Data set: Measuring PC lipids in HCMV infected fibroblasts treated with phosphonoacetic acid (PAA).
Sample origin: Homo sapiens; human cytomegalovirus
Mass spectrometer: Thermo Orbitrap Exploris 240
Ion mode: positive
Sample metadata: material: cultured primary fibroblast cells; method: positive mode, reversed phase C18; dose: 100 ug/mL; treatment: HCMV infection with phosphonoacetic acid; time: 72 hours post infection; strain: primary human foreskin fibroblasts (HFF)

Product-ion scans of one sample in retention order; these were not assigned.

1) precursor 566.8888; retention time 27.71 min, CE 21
# mz  abundance
75.8762  43.9
105.0163  67.5
108.0384  51.4
158.9641  100.0
290.7634  47.8
430.8521  57.7
493.3315  58.0

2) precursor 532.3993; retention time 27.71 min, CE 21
# mz  abundance
142.1227  100.0
234.0046  32.2
319.7762  31.7
324.3630  27.7
390.8466  28.0

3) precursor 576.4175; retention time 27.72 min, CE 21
# mz  abundance
76.8731  11.6
88.1121  100.0
102.1278  33.0
197.8351  9.9
576.4183  30.7

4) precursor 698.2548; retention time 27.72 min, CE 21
# mz  abundance
108.9668  20.1
221.0841  47.0
225.0427  33.6
239.0952  30.6
243.2932  21.6
252.1452  21.3
295.1031  58.9
299.0624  23.2
369.1218  29.2
698.2542  100.0

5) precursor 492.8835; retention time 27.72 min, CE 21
# mz  abundance
85.1011  4.6
102.1276  100.0
103.1310  6.8
203.0855  6.0

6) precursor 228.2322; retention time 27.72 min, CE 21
# mz  abundance
62.0206  3.0
105.1225  3.1
168.1748  8.2
179.9521  3.1
203.0856  17.9
228.2321  100.0

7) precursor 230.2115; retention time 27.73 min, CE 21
# mz  abundance
57.0445  11.7
134.0544  11.6
140.1430  20.3
198.1853  100.0
212.2014  56.1
230.2118  67.7

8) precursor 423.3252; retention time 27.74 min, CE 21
# mz  abundance
55.5980  2.3
62.8277  2.3
63.5272  2.2
68.7445  2.2
73.1983  2.2
86.4603  2.4
229.3408  2.5
423.3256  100.0

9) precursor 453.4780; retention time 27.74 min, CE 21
# mz  abundance
100.0697  94.8
139.8671  92.6
162.9779  94.1
420.1534  100.0

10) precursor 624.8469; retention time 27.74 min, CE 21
# mz  abundance
88.1119  68.1
179.0303  53.8
214.7478  47.6
221.0842  57.7
239.0951  59.5
295.1031  100.0
393.8654  44.0
519.5891  59.2
589.3373  47.6

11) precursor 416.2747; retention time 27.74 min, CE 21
# mz  abundance
82.9451  21.3
103.9381  16.4
186.1094  19.7
416.2766  100.0

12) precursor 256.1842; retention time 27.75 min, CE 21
# mz  abundance
88.0757  1.1
194.0092  8.5
256.1841  100.0

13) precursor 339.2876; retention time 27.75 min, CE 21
# mz  abundance
50.9269  2.4
72.0751  2.4
83.0854  2.8
86.0336  2.4
99.8557  2.3
202.0655  4.1
256.2636  3.3
257.2669  7.6
322.3197  3.8
339.2880  100.0

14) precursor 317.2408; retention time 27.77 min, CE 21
# mz  abundance
64.0412  20.8
72.8841  24.5
79.9702  19.4
93.0615  20.7
102.1276  100.0
124.8911  22.8
183.9110  24.4

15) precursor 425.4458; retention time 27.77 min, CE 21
# mz  abundance
56.0176  8.0
64.9775  10.9
90.9765  13.4
130.9833  9.2
132.9406  8.3
158.9638  100.0
172.9161  8.1
203.0852  41.4
222.1653  8.5
288.9221  14.2
356.7207  8.1
369.2780  9.4

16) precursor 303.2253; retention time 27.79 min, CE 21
# mz  abundance
55.9963  17.6
58.5061  16.8
59.3993  18.8
79.6012  15.5
93.2656  18.0
94.4007  16.7
102.1277  100.0
196.2796  16.0
237.1337  14.8

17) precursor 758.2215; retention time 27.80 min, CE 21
# mz  abundance
141.0750  2.8
149.0451  5.7
167.0552  3.1
184.0733  5.8
221.0838  5.3
239.0947  9.6
281.0517  7.0
299.0614  31.3
341.0169  2.9
344.9751  2.7
355.0699  9.8
359.0289  12.7
415.0368  7.8
429.0885  14.3
445.6955  2.7
503.1063  8.8
748.5463  2.7
758.2213  100.0

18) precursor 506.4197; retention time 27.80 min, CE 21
# mz  abundance
88.1121  100.0
219.9768  32.7
254.7191  31.7
286.9938  35.7
373.0724  33.5
476.8445  33.3
496.4562  36.1

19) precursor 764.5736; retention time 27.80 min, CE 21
# mz  abundance
102.1277  100.0
158.9642  15.3
163.8611  9.5
218.1803  10.8
700.3737  9.0
747.7608  9.9
760.7408  8.4
764.5719  36.8

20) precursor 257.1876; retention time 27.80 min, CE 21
# mz  abundance
72.9758  2.3
183.0884  2.3
195.0125  5.7
257.1875  100.0

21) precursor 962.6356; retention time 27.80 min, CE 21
# mz  abundance
152.8551  2.0
205.1226  2.8
219.1744  8.0
443.1696  42.0
444.1719  2.3
444.8004  1.9
499.2321  8.6
555.2957  13.9
563.2280  9.0
591.2207  10.5
609.2319  35.6
610.2355  3.8
619.2888  2.4
665.2971  6.5
703.3474  2.8
734.6897  2.2
962.6350  100.0

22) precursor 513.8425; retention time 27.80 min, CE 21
# mz  abundance
86.9085  97.1
89.0597  82.3
98.8567  79.4
133.0861  100.0
247.1314  83.1
254.2617  91.7
411.1151  89.6

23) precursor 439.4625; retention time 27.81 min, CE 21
# mz  abundance
56.0720  92.2
56.9808  80.7
68.9115  80.9
103.0859  78.1
125.9823  96.3
184.9841  100.0
240.9224  85.5

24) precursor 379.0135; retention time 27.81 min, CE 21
# mz  abundance
58.0167  45.3
62.3563  42.4
65.4417  44.1
72.3563  41.7
75.6036  42.9
100.4549  46.5
102.2296  43.7
138.7493  47.4
143.4192  50.0
161.7630  46.0
166.6018  52.3
170.6163  44.3
174.9381  100.0
314.0049  42.3

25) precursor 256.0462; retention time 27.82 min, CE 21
# mz  abundance
88.0756  10.1
194.0093  66.8
256.0460  100.0

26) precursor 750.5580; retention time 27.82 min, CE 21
# mz  abundance
88.1120  100.0
606.3869  15.8
744.5324  16.0
750.5560  70.1

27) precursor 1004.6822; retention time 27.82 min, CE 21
# mz  abundance
283.9188  7.6
456.1341  7.7
773.3663  9.8
1004.6805  100.0

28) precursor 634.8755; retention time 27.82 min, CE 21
# mz  abundance
78.1016  79.7
95.0235  93.1
119.0750  81.1
122.0373  85.6
147.9962  85.6
158.9647  99.7
275.7083  100.0

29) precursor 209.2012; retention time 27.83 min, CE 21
# mz  abundance
77.0433  0.6
103.0123  0.5
108.9463  0.5
111.8763  0.5
123.1100  0.5
149.0233  5.4
167.0340  1.3
180.0460  0.6
203.0686  0.6
209.2010  100.0

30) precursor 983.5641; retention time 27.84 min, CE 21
# mz  abundance
107.1422  3.2
297.2489  3.2
385.1221  3.4
477.2638  3.3
591.2314  3.5
784.8881  3.7
983.5638  100.0

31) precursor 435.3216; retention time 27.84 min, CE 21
# mz  abundance
50.6904  64.7
61.7997  58.5
67.2334  62.0
70.7235  55.6
71.3385  57.2
78.5105  58.1
116.9743  73.9
275.6867  58.1
435.3255  100.0

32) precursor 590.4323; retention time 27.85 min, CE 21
# mz  abundance
102.1277  100.0
227.9127  41.3
335.8898  44.8
436.9969  41.7
467.8102  42.7
540.6069  45.3
590.4286  41.1

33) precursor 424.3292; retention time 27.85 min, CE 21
# mz  abundance
90.9768  8.5
97.0249  8.0
103.9966  7.8
158.9636  64.7
224.2346  7.9
288.9217  18.8
343.3224  8.2
377.8614  7.7
424.3290  100.0

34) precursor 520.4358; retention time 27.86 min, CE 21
# mz  abundance
70.0805  31.9
77.9743  37.5
77.9771  33.7
102.1278  100.0
105.9008  30.2
290.2338  39.4
506.9365  36.6

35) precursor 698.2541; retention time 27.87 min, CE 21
# mz  abundance
91.1207  17.3
167.1171  17.1
195.9954  17.8
221.0841  25.8
239.0951  52.9
269.9820  18.1
295.1035  39.9
299.0610  26.6
301.1363  18.8
361.0730  17.5
369.1215  29.0
698.2585  100.0

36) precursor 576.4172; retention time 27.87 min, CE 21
# mz  abundance
88.1120  100.0
217.0005  40.4
247.2548  37.3
428.3736  46.4
449.7852  43.8
491.8503  41.2
504.8957  53.3
524.9743  44.6
576.4178  58.7

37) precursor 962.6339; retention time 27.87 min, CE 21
# mz  abundance
131.1444  86.6
233.8914  82.9
248.9771  93.1
292.0772  90.9
366.8188  97.8
420.7482  100.0
898.6871  92.1
926.4236  90.1

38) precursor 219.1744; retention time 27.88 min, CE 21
# mz  abundance
65.9451  2.4
138.9073  2.7
189.1530  2.6
202.0656  3.2
219.1743  100.0

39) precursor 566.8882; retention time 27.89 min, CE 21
# mz  abundance
117.1211  61.9
128.9918  67.3
158.9642  100.0
200.0244  61.0
204.0451  55.4
277.0338  64.4
307.6817  63.1
406.6570  57.3
501.9196  72.2
505.0434  63.6
547.4250  69.0

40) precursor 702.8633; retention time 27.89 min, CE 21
# mz  abundance
184.0740  99.4
336.9493  88.6
403.8211  100.0
441.4899  81.5

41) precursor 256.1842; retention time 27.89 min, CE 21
# mz  abundance
194.0092  11.6
256.1841  100.0

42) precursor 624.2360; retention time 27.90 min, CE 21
# mz  abundance
67.9122  39.4
70.0780  49.4
81.9129  42.0
117.0766  43.5
188.0727  48.2
221.0842  64.2
293.2133  48.3
295.1024  86.8
376.2833  44.2
412.7544  47.0
493.4569  48.5
529.8766  45.3
624.2411  100.0

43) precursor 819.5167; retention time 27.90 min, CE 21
# mz  abundance
98.0998  15.9
105.0416  15.7
118.0269  20.5
203.0852  100.0
268.2661  18.0
432.9981  15.1
510.6155  15.4
554.5068  16.2
711.0050  18.1
787.5740  18.8

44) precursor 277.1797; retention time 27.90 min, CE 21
# mz  abundance
55.0157  5.2
55.0853  5.2
103.0225  5.1
166.1886  6.8
202.0655  9.2
220.2257  5.3
221.1173  6.6
235.1692  7.6
277.1798  100.0

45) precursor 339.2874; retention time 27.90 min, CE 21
# mz  abundance
102.9503  8.9
112.0905  7.8
116.8440  7.9
190.7717  7.8
213.9883  8.5
230.9526  7.7
256.2633  9.1
305.8172  9.0
330.8705  7.5
339.2882  100.0

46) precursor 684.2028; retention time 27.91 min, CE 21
# mz  abundance
73.0467  8.2
132.0408  3.8
149.0448  6.3
162.9727  3.7
221.0840  8.7
225.0431  7.2
239.0951  9.6
281.0508  4.3
285.0096  4.1
290.3643  4.0
341.0188  11.5
355.0702  26.9
359.0284  21.8
429.0884  38.3
462.4337  4.0
561.2450  4.0
612.5793  4.4
684.2025  100.0

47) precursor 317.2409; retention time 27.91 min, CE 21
# mz  abundance
96.0596  22.6
102.1278  100.0
116.9101  23.2
210.1855  21.7
227.1684  22.0

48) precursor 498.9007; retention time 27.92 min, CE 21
# mz  abundance
94.9780  80.8
106.9622  90.6
339.1602  100.0

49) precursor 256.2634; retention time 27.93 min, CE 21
# mz  abundance
194.0093  5.8
256.2633  100.0

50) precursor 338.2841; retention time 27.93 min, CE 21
# mz  abundance
154.1504  3.6
157.8159  3.7
218.9675  3.0
256.2637  24.5
338.2850  100.0

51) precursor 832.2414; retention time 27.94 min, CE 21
# mz  abundance
154.0017  6.0
221.0844  16.1
225.0426  10.2
239.0953  10.0
281.0510  13.9
285.0092  8.4
299.0626  15.7
355.0700  66.1
415.0344  8.3
429.0889  7.7
442.1588  6.7
505.4659  6.1
530.2438  8.3
540.0117  6.9
832.2391  100.0

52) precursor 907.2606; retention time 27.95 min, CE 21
# mz  abundance
127.8953  88.9
183.9520  94.2
308.9553  89.6
361.0263  92.4
401.8500  100.0
517.9886  88.2
690.6704  95.7
762.9854  98.9
816.7098  97.9

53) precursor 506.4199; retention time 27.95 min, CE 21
# mz  abundance
68.0873  21.7
110.8692  20.2
128.0865  18.7
149.9732  20.3
203.0851  100.0
207.9266  19.6
287.8983  21.6
349.3301  19.2
389.0251  19.1

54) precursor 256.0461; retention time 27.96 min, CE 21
# mz  abundance
194.0093  67.9
256.0459  100.0

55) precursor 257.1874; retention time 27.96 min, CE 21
# mz  abundance
120.0323  3.8
195.0130  7.7
203.0851  6.6
257.1875  100.0

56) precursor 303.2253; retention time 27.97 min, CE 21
# mz  abundance
102.1277  100.0
107.0490  15.9
179.9707  16.4
283.7260  16.0

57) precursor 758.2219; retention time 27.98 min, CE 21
# mz  abundance
80.0708  2.2
149.0452  7.4
184.0733  2.7
221.0843  7.4
225.0435  5.3
239.0942  4.3
281.0510  14.0
283.1770  3.0
299.0619  30.7
341.0188  7.6
355.0698  14.2
359.0287  13.9
415.0389  11.5
429.0872  12.2
503.1069  9.2
618.6137  2.6
642.7419  2.6
758.2217  100.0

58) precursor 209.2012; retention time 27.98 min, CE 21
# mz  abundance
55.0512  0.7
61.0897  0.7
103.8859  0.7
131.0489  0.7
149.0235  4.4
160.9214  0.7
163.1552  0.7
209.2012  100.0

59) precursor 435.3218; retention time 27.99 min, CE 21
# mz  abundance
55.2464  90.1
67.8061  97.8
70.1795  92.2
70.3405  89.8
106.3135  84.0
156.6305  100.0
179.7245  84.3
389.7538  84.2

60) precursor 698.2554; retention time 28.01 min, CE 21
# mz  abundance
81.9574  16.8
106.9666  15.1
111.0091  16.5
115.0934  14.4
130.0007  15.7
139.9294  16.8
221.0836  20.3
225.0434  20.2
239.0943  30.1
295.1031  32.4
299.0624  25.3
369.1220  23.9
433.5030  16.2
551.7407  17.1
698.2534  100.0

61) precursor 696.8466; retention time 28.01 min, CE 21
# mz  abundance
158.9641  92.3
178.0943  45.6
203.0706  40.6
226.0606  43.2
272.1403  52.6
424.8971  100.0
588.1900  59.3
650.6296  50.7

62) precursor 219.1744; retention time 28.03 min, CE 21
# mz  abundance
101.9993  3.7
203.0854  24.4
219.1741  100.0

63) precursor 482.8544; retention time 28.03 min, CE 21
# mz  abundance
80.9480  100.0
94.8979  53.5
114.8670  52.1

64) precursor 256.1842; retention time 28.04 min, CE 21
# mz  abundance
194.0092  14.8
256.1841  100.0

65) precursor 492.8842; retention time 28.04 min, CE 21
# mz  abundance
85.1012  4.3
102.1276  100.0
103.1310  5.2
158.9641  4.4
203.0851  6.8
492.8846  2.7

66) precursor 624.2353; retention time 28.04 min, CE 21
# mz  abundance
87.9779  30.8
126.0731  32.5
181.8287  28.0
215.0278  26.6
221.0841  34.6
239.0953  60.6
262.0588  29.0
283.1184  30.9
369.1207  47.4
388.9373  28.5
602.3969  34.2
624.2374  100.0

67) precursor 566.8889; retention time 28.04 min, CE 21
# mz  abundance
89.1047  13.9
203.0855  100.0
266.9077  13.8
274.0266  13.5
430.8533  35.4

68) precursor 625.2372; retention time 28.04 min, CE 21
# mz  abundance
171.0366  36.8
329.8491  39.4
429.9953  35.3
431.1858  41.8
594.1686  38.9
625.2377  100.0

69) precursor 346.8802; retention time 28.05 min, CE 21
# mz  abundance
50.3546  56.3
68.8835  54.7
80.9480  100.0
85.7367  58.8
91.2097  65.7
93.4183  57.5
104.5080  53.8
110.4897  66.6
126.9110  54.9
180.2581  62.0

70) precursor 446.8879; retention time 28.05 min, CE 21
# mz  abundance
94.9829  16.1
129.9687  15.9
149.0236  21.3
203.0852  100.0
323.8252  16.7

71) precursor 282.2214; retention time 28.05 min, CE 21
# mz  abundance
90.9767  11.0
162.8420  8.8
178.0430  9.7
203.0854  55.8
212.9494  8.7
222.1525  9.1
282.2218  100.0

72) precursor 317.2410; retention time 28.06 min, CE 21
# mz  abundance
102.1277  61.7
116.8721  16.5
160.9281  18.5
203.0851  100.0
209.0566  19.2

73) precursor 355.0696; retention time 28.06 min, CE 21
# mz  abundance
170.2099  11.8
201.9459  10.8
205.9181  11.4
355.0701  100.0

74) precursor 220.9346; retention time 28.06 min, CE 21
# mz  abundance
89.9997  35.6
90.9767  100.0
154.1428  33.3
178.1128  33.8
